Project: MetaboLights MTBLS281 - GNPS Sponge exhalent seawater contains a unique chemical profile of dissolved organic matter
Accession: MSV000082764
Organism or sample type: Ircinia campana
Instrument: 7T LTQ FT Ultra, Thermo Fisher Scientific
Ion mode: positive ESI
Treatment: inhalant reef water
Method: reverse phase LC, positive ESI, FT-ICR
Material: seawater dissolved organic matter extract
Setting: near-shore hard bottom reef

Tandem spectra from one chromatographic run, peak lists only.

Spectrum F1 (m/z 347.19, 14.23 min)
330.054 / 5
329.057 / 100
319.142 / 6
303.215 / 6
302.251 / 5
301.105 / 13
287.196 / 5
283.143 / 6

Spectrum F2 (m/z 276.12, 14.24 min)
259.082 / 10
257.981 / 100
256.983 / 8
248.155 / 12
240.093 / 4
234.139 / 8
231.955 / 6
230.742 / 8
229.987 / 17
228.086 / 6
217.148 / 5
216.027 / 5
214.204 / 9
186.086 / 6

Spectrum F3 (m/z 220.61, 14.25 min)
202.982 / 51
202.087 / 100
193.026 / 17
192.016 / 10
179.103 / 9
178.013 / 13
177.100 / 9
175.903 / 5
174.940 / 13
174.075 / 5
165.126 / 5
162.031 / 5
161.039 / 9

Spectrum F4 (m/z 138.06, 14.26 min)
123.109 / 13
119.918 / 54
110.061 / 25
95.977 / 100

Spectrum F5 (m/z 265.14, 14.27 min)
247.096 / 100
236.997 / 9
229.043 / 8
223.156 / 10
219.930 / 5
219.137 / 20
207.077 / 5
205.052 / 7
181.053 / 20

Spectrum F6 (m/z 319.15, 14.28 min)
302.023 / 8
301.051 / 100
291.169 / 14
289.162 / 5
283.146 / 14
277.193 / 10
275.153 / 10
273.132 / 14
259.082 / 5
255.080 / 6

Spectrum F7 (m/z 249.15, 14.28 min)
231.048 / 100
221.078 / 7
213.140 / 7
207.004 / 6
205.135 / 4
203.027 / 13
189.029 / 11

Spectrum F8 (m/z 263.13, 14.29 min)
245.089 / 100
235.066 / 10
233.093 / 4
227.217 / 8
221.001 / 7
219.082 / 21
217.068 / 16
203.087 / 7
201.093 / 4

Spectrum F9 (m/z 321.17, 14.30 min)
321.173 / 6
303.934 / 8
303.106 / 100
293.061 / 8
291.121 / 8
285.082 / 17
277.081 / 7
275.150 / 15
263.012 / 4
261.081 / 8
259.158 / 7
257.107 / 7

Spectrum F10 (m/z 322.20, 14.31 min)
305.090 / 33
304.129 / 100
293.973 / 8
286.202 / 13
280.120 / 5
279.193 / 6
278.021 / 11
277.102 / 11
276.114 / 14
262.247 / 10
258.277 / 4

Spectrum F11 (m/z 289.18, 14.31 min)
272.137 / 7
271.135 / 100
261.136 / 7
259.180 / 7
253.048 / 11
246.085 / 4
245.169 / 12
244.162 / 5
243.127 / 16
231.146 / 6
229.136 / 27
228.165 / 49
215.155 / 4
197.172 / 5
191.112 / 4

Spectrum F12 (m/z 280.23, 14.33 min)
263.028 / 17
262.061 / 54
253.008 / 4
252.095 / 4
238.086 / 6
234.131 / 6
212.064 / 100
156.106 / 9
144.097 / 6

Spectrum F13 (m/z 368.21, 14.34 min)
351.023 / 52
350.085 / 100
349.196 / 12
340.094 / 4
333.097 / 9
332.000 / 5
325.357 / 5
324.182 / 6
323.218 / 26
322.150 / 15
305.193 / 4
289.183 / 4
259.876 / 5
237.178 / 6
236.126 / 33
161.072 / 6

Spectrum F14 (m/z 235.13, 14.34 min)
218.155 / 9
217.042 / 100
207.066 / 10
199.001 / 7
193.060 / 7
191.019 / 6
189.094 / 26
179.000 / 29
177.004 / 9
175.031 / 26
163.077 / 4
160.926 / 7

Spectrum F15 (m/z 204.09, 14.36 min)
189.091 / 7
185.926 / 100
176.014 / 48
167.951 / 32
161.962 / 6
161.048 / 15
158.048 / 5
143.961 / 5
138.086 / 8
125.904 / 52

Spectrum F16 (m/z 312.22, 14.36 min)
303.276 / 4
294.979 / 36
294.066 / 59
290.126 / 5
285.070 / 5
284.248 / 11
277.164 / 6
276.087 / 8
270.135 / 10
267.027 / 37
266.095 / 9
257.082 / 4
253.275 / 68
252.221 / 100
248.923 / 8
238.224 / 8
223.884 / 6

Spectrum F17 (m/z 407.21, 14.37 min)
390.097 / 10
389.117 / 100
388.387 / 11
379.264 / 5
377.156 / 7
371.121 / 14
365.124 / 5
362.999 / 6
362.186 / 8
361.163 / 14
349.209 / 4
346.068 / 5
345.140 / 4

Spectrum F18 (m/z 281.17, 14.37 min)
264.139 / 6
263.005 / 100
253.104 / 10
251.059 / 6
248.868 / 6
245.182 / 13
239.038 / 14
237.160 / 5
235.168 / 16
223.139 / 5
221.101 / 13
213.064 / 10
212.076 / 12

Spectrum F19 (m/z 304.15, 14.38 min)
287.045 / 25
286.057 / 100
285.150 / 32
276.096 / 9
274.088 / 7
271.938 / 5
268.086 / 8
267.167 / 6
261.057 / 8
259.962 / 5
259.126 / 9
258.001 / 15
247.095 / 4
244.245 / 8
243.237 / 6
242.260 / 5
225.063 / 4

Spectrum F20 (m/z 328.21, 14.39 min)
311.144 / 36
310.130 / 100
299.950 / 13
298.060 / 7
292.127 / 16
286.061 / 9
285.041 / 6
284.016 / 17
283.027 / 78
282.004 / 16
269.189 / 15
267.162 / 8
265.013 / 6
264.018 / 8
258.127 / 11
238.075 / 6
154.942 / 9
139.059 / 7

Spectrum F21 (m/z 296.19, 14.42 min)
279.077 / 17
278.084 / 23
268.078 / 4
251.132 / 4
250.060 / 18
236.086 / 100
185.981 / 7
161.184 / 8
146.031 / 6

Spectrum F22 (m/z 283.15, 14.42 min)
266.044 / 4
265.087 / 100
255.082 / 8
247.182 / 8
237.049 / 8
225.025 / 20
222.977 / 15

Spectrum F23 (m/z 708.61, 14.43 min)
692.838 / 7
691.284 / 37
690.372 / 100
689.872 / 50
686.244 / 6
678.389 / 22
676.330 / 12
670.476 / 5
664.552 / 11
662.129 / 5
660.162 / 9
659.191 / 5
657.348 / 4
648.392 / 8
643.888 / 6
642.546 / 6
631.639 / 9
629.024 / 10
628.340 / 13
600.279 / 4
592.159 / 5
558.801 / 5
542.366 / 8
488.394 / 4
437.297 / 7
433.901 / 9
388.387 / 5
197.130 / 7

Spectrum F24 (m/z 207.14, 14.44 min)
190.107 / 5
189.013 / 59
179.062 / 13
171.167 / 6
165.016 / 24
161.050 / 12
149.040 / 28
146.972 / 10
137.007 / 100
122.951 / 6

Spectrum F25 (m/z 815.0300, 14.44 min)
805.975 / 7
805.370 / 9
797.251 / 39
796.236 / 100
790.715 / 6
786.323 / 7
780.249 / 17
778.991 / 13
778.268 / 13
771.360 / 7
770.226 / 9
769.149 / 6
768.423 / 4
761.175 / 18
754.181 / 6
753.276 / 11
749.100 / 5
728.971 / 4
727.827 / 6
726.058 / 5
715.070 / 4
712.499 / 4
705.081 / 4
686.015 / 4
668.510 / 13
615.951 / 5
587.052 / 6
539.643 / 4
511.201 / 4
505.427 / 5
456.935 / 4
456.181 / 4
448.246 / 7
432.125 / 10
343.240 / 6

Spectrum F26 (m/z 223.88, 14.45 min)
206.992 / 5
206.052 / 62
205.012 / 100
196.065 / 10
195.108 / 14
193.080 / 7
182.865 / 7
181.082 / 19
180.039 / 4
179.030 / 12
177.960 / 13
176.950 / 26
164.913 / 18
163.978 / 8
163.043 / 22
154.048 / 5
150.971 / 4
149.011 / 5
139.108 / 10
121.055 / 4
81.076 / 4

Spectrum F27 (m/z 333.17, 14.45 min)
316.087 / 5
315.037 / 100
303.190 / 6
301.159 / 4
297.092 / 17
289.126 / 8
287.075 / 24
273.155 / 5
271.205 / 6
269.206 / 11
259.191 / 5

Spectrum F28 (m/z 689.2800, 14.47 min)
671.942 / 6
671.189 / 100
670.418 / 43
659.037 / 6
658.436 / 7
654.033 / 5
653.152 / 12
652.420 / 11
645.250 / 7
643.147 / 8
642.259 / 5
628.190 / 5
627.111 / 5
625.998 / 4
609.391 / 10
593.096 / 6
535.354 / 6
466.169 / 5

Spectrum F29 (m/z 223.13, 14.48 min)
205.898 / 5
205.062 / 100
194.983 / 11
187.016 / 8
181.059 / 11
178.963 / 6
176.945 / 20
163.061 / 25
159.202 / 4
151.062 / 4
138.968 / 12
134.997 / 6
120.921 / 5

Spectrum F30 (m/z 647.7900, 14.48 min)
637.108 / 6
630.906 / 5
630.245 / 68
629.108 / 100
624.239 / 6
618.433 / 10
615.952 / 11
615.265 / 8
612.995 / 15
612.023 / 14
611.124 / 22
604.091 / 15
603.358 / 13
600.932 / 8
589.356 / 6
587.185 / 7
585.198 / 4
583.198 / 5
574.221 / 9
567.176 / 15
558.856 / 5
541.070 / 5
539.359 / 5
535.336 / 4
385.111 / 6

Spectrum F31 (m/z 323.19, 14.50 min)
306.207 / 6
305.033 / 100
287.238 / 13
279.194 / 5
277.079 / 14
263.019 / 4
259.032 / 4
241.202 / 4
235.094 / 22

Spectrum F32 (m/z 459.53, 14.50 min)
442.162 / 38
441.173 / 100
429.091 / 8
424.180 / 4
423.083 / 17
415.334 / 10
414.218 / 7
413.182 / 7
405.069 / 5
399.090 / 8
398.140 / 4
387.109 / 4
331.166 / 9
314.204 / 4

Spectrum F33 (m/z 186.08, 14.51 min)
168.052 / 100
144.074 / 35
142.156 / 6
138.083 / 7
126.973 / 10
126.046 / 20
97.960 / 7

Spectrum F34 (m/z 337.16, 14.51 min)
320.088 / 11
319.052 / 100
309.190 / 5
301.056 / 15
291.087 / 12
277.019 / 6
273.078 / 8

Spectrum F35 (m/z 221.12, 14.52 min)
202.996 / 100
193.185 / 5
189.108 / 5
179.096 / 7
175.055 / 6
164.983 / 80
163.118 / 8
161.095 / 5
137.034 / 20

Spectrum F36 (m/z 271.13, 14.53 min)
253.964 / 5
253.049 / 100
243.153 / 9
235.044 / 22
229.018 / 5
227.117 / 5
225.179 / 13
211.088 / 17
209.114 / 8
207.053 / 6
173.118 / 7
132.982 / 7
121.000 / 6
106.920 / 21

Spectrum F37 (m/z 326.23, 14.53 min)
309.106 / 12
308.097 / 23
281.037 / 5
266.135 / 100
240.188 / 4
173.965 / 7

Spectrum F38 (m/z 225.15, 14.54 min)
207.067 / 100
197.076 / 9
183.140 / 8
179.011 / 11
165.003 / 6
121.085 / 5

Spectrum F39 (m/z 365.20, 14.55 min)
348.056 / 13
347.024 / 100
346.216 / 17
337.026 / 4
336.072 / 5
335.010 / 6
329.191 / 11
320.370 / 4
319.162 / 17
301.185 / 5

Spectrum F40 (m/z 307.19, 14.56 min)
289.977 / 8
289.094 / 100
288.251 / 8
279.150 / 9
277.063 / 5
271.021 / 16
262.160 / 7
261.041 / 13
251.064 / 4
249.156 / 5
247.072 / 7
245.117 / 6
243.131 / 4
